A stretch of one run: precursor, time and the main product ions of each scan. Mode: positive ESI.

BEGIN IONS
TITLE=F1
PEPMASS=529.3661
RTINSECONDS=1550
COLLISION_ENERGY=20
45.032 100
73.064 89
90.902 15
103.018 15
121.073 15
190.831 15
224.751 15
230.757 15
241.221 15
251.119 15
274.181 15
274.222 52
279.219 15
282.865 54
332.697 15
358.885 15
375.169 15
397.464 15
END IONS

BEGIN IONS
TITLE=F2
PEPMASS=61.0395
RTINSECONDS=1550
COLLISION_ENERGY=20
43.983 100
44.563 19
47.715 19
49.412 19
53.781 19
58.463 19
END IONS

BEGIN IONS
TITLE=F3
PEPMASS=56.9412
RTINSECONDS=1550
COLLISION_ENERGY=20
41.116 100
47.988 100
50.095 100
END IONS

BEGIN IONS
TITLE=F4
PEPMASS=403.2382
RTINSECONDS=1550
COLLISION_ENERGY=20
83.019 100
85.933 17
86.880 17
123.841 17
148.976 17
261.914 38
264.293 17
272.100 17
305.684 17
311.227 17
325.336 17
326.752 17
350.179 17
403.238 71
END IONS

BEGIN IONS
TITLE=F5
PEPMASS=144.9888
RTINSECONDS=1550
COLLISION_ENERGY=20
52.463 23
56.964 33
84.205 23
89.144 23
108.155 23
115.335 23
126.967 100
127.120 23
130.204 23
136.356 23
END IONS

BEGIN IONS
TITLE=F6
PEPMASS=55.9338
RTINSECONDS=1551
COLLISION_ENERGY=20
41.703 3
50.705 3
55.934 100
END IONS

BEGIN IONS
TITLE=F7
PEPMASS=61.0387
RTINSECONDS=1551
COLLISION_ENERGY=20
43.917 100
46.290 100
END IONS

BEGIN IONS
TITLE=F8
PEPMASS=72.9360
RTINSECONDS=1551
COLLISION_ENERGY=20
41.234 5
42.956 6
45.805 5
52.654 5
55.934 100
62.163 5
72.936 21
END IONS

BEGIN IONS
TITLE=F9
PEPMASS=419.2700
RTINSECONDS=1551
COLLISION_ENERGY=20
183.849 32
237.830 23
271.237 5
302.330 5
353.848 23
359.216 23
372.391 5
386.251 5
405.090 5
419.267 100
END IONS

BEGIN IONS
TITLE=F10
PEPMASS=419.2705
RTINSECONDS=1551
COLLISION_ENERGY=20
59.002 5
96.995 14
135.933 5
137.830 5
172.853 5
181.980 21
211.238 5
235.200 5
277.852 5
297.814 10
312.292 18
342.987 5
387.145 5
419.271 100
END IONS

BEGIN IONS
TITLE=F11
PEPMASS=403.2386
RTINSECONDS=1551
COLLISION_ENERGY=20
69.045 90
103.947 90
169.197 90
222.945 90
269.021 90
286.794 90
315.238 90
351.424 90
357.077 100
END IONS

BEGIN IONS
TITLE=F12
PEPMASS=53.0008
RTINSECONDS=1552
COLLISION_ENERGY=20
53.001 100
END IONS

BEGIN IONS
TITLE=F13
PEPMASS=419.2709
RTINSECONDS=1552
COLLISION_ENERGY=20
46.970 15
78.914 15
84.890 15
87.899 15
133.100 85
135.907 15
177.138 15
184.045 15
225.959 15
230.843 37
235.065 73
269.021 15
293.129 63
299.190 15
305.226 38
305.909 55
332.408 83
419.274 100
END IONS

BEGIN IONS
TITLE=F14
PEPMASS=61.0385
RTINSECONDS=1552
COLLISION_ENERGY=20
40.976 41
45.010 100
45.778 41
46.598 41
46.781 41
50.308 41
54.300 41
END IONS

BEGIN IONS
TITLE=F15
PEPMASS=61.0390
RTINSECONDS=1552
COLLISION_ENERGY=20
41.832 17
43.983 100
45.336 17
46.521 17
47.382 17
59.041 17
END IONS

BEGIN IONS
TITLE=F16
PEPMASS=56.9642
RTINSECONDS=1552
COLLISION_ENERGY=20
44.822 18
56.963 100
END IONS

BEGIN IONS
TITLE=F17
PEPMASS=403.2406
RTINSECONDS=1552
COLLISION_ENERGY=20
41.033 17
52.974 17
130.028 17
212.262 17
242.171 17
259.106 17
266.270 17
283.919 40
333.090 100
337.092 17
343.797 60
387.438 17
394.031 17
END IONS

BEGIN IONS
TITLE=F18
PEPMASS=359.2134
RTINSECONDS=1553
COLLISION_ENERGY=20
57.069 60
109.026 67
177.138 13
217.998 13
250.848 30
266.793 13
270.922 13
279.897 100
300.988 57
322.078 13
341.405 13
342.801 13
359.214 42
END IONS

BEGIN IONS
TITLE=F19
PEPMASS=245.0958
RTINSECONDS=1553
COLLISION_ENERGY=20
41.041 100
43.054 94
56.935 13
68.981 59
156.114 13
231.799 13
END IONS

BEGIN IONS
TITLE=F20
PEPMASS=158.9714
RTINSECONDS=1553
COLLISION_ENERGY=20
43.372 12
45.032 73
50.585 12
55.934 49
56.941 100
59.047 60
68.972 12
70.957 25
71.952 55
73.557 12
80.133 12
98.926 76
102.215 12
105.697 12
145.208 12
146.206 12
148.836 12
END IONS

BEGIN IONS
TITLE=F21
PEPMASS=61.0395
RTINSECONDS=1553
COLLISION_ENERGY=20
52.673 100
56.754 100
57.534 100
57.951 100
END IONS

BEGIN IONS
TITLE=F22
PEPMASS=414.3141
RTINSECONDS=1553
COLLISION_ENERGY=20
61.037 100
75.949 12
103.039 12
117.848 12
121.062 77
147.078 58
147.852 49
168.918 69
183.146 12
185.007 19
213.878 12
271.150 86
276.329 12
295.190 44
297.879 49
314.725 12
323.157 12
375.114 12
END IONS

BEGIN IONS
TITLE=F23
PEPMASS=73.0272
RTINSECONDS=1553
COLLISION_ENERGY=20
63.496 100
65.132 100
END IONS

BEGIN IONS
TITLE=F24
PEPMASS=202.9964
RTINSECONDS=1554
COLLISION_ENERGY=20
47.011 15
70.956 100
85.015 15
85.107 15
93.907 15
114.982 69
155.032 15
164.003 15
END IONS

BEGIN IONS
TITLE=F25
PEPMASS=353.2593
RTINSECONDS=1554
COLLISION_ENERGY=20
41.037 100
58.993 81
61.037 51
114.064 100
122.057 17
147.077 81
165.860 17
222.195 17
278.109 17
278.172 17
279.011 17
294.964 17
296.064 81
324.965 92
339.277 17
END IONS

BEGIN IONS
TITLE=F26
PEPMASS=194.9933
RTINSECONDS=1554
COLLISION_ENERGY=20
58.064 64
67.932 100
92.113 15
138.063 74
151.920 15
END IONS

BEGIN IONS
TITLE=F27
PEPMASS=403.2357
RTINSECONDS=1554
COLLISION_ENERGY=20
141.958 100
160.142 13
211.805 13
267.270 61
274.769 13
288.179 13
306.828 13
308.129 13
312.882 73
360.776 13
370.241 13
END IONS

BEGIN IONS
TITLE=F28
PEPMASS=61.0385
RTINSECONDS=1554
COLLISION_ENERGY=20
42.417 16
43.022 16
44.013 100
48.895 16
53.708 16
53.900 16
END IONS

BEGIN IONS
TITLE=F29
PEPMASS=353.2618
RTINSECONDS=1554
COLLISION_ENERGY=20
59.921 24
93.029 24
121.064 100
124.876 24
129.917 24
131.989 24
132.105 24
138.899 24
174.095 24
178.148 24
273.764 24
353.260 95
END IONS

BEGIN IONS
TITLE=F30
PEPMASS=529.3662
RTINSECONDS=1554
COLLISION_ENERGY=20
45.033 62
54.985 12
59.983 12
83.996 12
121.062 43
133.084 58
147.077 69
147.184 12
166.089 65
194.185 12
206.890 58
254.244 12
291.221 100
349.820 12
384.875 12
392.012 12
442.328 44
452.728 47
END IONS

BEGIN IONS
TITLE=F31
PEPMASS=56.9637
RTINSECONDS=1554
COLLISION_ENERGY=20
54.495 24
56.966 100
END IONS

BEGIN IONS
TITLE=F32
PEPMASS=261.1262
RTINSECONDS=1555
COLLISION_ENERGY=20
68.961 21
69.091 7
75.894 7
90.946 29
121.041 44
144.988 15
187.108 36
201.213 7
228.250 7
261.125 100
END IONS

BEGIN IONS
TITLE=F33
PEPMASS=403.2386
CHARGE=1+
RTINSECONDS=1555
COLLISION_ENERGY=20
87.957 38
105.078 38
125.146 38
183.810 38
186.085 38
209.178 38
253.871 38
261.043 38
279.962 38
301.342 38
316.915 38
333.253 38
336.757 38
368.854 38
386.057 38
403.238 100
END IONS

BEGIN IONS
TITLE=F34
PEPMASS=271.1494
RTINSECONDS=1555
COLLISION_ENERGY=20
73.027 100
124.127 15
132.903 52
151.870 15
175.003 15
203.179 56
235.875 15
268.032 15
END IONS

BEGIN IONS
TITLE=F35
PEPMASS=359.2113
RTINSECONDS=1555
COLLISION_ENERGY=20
46.050 10
104.101 10
131.069 39
151.920 28
154.172 10
172.087 10
175.898 32
175.996 50
285.687 10
287.753 10
294.273 10
303.906 10
359.213 100
END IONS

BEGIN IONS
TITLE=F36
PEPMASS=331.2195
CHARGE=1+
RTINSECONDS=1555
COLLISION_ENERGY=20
56.053 12
57.075 72
61.039 61
67.057 75
69.090 16
70.956 88
71.084 48
89.897 12
90.947 44
148.986 43
149.905 84
150.912 57
178.935 65
179.918 59
226.892 25
251.941 57
258.889 51
331.220 100
END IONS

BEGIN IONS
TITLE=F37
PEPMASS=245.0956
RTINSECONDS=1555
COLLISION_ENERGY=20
48.534 22
56.027 22
57.734 22
80.338 22
85.100 100
94.118 22
103.435 22
107.111 22
109.046 22
115.115 22
115.923 22
120.851 22
121.083 22
125.276 22
186.535 22
186.990 22
190.363 22
END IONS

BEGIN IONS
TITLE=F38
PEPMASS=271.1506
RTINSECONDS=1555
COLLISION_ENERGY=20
43.056 80
66.039 17
89.055 85
106.044 17
126.034 17
167.939 85
174.982 65
176.938 17
180.979 17
183.912 65
216.219 17
221.841 17
254.249 85
255.248 100
END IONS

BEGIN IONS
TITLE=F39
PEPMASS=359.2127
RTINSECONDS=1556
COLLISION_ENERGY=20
52.943 17
61.040 100
78.012 17
149.897 65
207.983 20
220.829 17
226.250 17
245.078 19
301.915 41
309.831 17
END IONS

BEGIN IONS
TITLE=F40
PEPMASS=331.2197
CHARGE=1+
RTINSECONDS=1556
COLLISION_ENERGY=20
43.056 47
55.934 25
57.067 36
72.937 27
118.125 6
147.980 26
150.911 23
163.975 26
165.897 23
166.897 17
173.981 25
175.033 16
200.990 19
201.916 35
226.966 19
245.955 38
313.266 26
331.219 100
END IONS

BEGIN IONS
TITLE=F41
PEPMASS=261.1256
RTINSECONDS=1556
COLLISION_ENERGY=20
67.927 16
81.069 100
113.931 16
129.068 26
164.842 16
192.998 39
236.030 16
END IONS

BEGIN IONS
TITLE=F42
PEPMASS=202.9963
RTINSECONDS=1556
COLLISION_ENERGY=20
42.056 16
51.939 73
55.956 80
68.949 16
135.172 16
153.922 16
157.863 16
181.011 100
184.032 16
188.161 16
193.831 16
198.976 16
END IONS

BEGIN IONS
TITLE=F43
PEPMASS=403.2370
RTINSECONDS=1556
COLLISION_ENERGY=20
61.045 50
106.112 16
107.969 16
112.113 16
119.841 16
123.129 16
184.783 16
200.199 16
212.102 16
240.006 16
252.296 16
266.827 100
282.995 16
326.312 16
329.226 16
354.191 16
363.171 81
390.942 16
END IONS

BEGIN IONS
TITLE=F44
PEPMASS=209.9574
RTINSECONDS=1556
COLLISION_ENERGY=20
69.997 17
70.063 17
105.904 17
141.955 100
167.990 66
END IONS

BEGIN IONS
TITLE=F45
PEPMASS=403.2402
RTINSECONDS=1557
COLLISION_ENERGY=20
46.016 13
62.889 13
96.101 13
123.129 13
221.223 42
227.763 13
239.150 13
252.019 39
257.132 13
257.752 13
300.780 13
326.914 13
330.970 31
359.005 13
385.467 13
386.894 13
403.240 100
END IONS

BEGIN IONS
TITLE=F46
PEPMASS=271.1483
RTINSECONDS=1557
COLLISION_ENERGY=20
72.998 22
124.930 85
176.002 22
178.901 24
186.933 49
225.204 22
230.194 22
237.985 22
242.243 100
254.244 83
END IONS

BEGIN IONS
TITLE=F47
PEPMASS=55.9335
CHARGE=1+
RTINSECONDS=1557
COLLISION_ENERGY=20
40.519 15
52.800 15
53.203 15
55.933 100
END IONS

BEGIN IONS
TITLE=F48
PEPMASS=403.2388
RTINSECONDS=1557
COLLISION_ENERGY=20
54.899 15
98.945 15
120.008 15
147.064 15
158.925 15
214.858 52
228.939 48
235.851 15
253.836 15
274.931 15
300.971 15
312.904 28
379.859 15
403.238 100
END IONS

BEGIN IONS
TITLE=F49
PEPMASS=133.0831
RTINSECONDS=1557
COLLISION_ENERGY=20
43.917 90
55.839 90
68.795 90
71.195 90
76.743 90
81.028 90
82.209 90
82.332 90
96.657 90
114.563 90
116.563 100
128.418 90
128.602 90
END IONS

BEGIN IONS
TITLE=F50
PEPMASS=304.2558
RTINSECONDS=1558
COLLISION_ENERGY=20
55.054 93
63.973 15
114.846 15
115.053 100
123.855 15
145.053 15
148.936 15
155.970 61
213.804 15
257.803 15
289.697 15
296.965 15
END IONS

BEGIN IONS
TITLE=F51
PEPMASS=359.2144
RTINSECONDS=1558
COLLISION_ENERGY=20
72.947 23
117.015 42
143.015 15
145.897 33
228.957 37
251.119 15
263.897 65
271.191 15
301.069 48
302.177 15
303.293 15
312.934 42
359.215 100
END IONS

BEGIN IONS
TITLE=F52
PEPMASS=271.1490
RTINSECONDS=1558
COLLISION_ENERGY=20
56.897 17
64.008 17
78.914 17
92.972 17
108.950 100
122.102 17
124.921 17
145.917 17
146.179 17
167.920 75
170.083 17
176.938 17
178.919 62
222.118 17
260.043 17
END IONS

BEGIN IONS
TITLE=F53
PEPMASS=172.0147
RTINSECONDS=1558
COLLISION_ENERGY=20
42.038 13
43.028 100
63.958 13
99.132 13
104.975 13
135.011 13
153.871 13
END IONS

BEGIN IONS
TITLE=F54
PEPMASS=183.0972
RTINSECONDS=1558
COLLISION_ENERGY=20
46.830 100
47.884 100
54.060 100
108.665 100
115.537 100
116.835 100
155.218 100
161.421 100
164.261 100
END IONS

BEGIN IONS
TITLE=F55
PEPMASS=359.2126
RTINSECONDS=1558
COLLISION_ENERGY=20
56.051 100
61.992 13
111.982 53
141.054 60
165.970 13
168.853 13
182.046 13
205.941 64
215.111 13
223.998 13
238.839 13
276.287 13
299.163 47
301.063 53
359.210 80
END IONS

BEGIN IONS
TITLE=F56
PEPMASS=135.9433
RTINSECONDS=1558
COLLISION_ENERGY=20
40.719 90
46.555 90
46.770 90
48.651 100
54.745 90
62.700 90
71.661 90
73.761 90
79.350 90
87.634 90
89.477 90
89.795 90
91.954 90
99.797 90
102.975 90
107.059 90
117.993 90
125.275 90
END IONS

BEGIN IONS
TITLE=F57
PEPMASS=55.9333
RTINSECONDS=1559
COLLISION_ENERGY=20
45.914 100
END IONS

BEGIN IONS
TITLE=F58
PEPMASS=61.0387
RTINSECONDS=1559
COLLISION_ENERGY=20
41.188 100
51.773 100
56.594 100
END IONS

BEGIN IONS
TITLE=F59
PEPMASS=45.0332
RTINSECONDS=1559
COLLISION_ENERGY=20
42.103 100
END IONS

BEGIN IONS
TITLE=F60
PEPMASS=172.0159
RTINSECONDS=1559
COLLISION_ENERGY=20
43.017 100
57.046 20
65.214 20
83.710 20
88.339 20
93.226 20
95.815 20
99.649 20
107.776 20
END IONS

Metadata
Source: Homo sapiens
Instrument: Bruker TIMS tof MS
Material: urine
Extract: untreated raw urine
Sample: sample source: Urine; factor: Metabolite peak Area; chromatography: Reversed phase; Bruker Intensity Solo 1.8 C18-2 (2.1 × 100 mm 1.8 μm 90 Å)
Study: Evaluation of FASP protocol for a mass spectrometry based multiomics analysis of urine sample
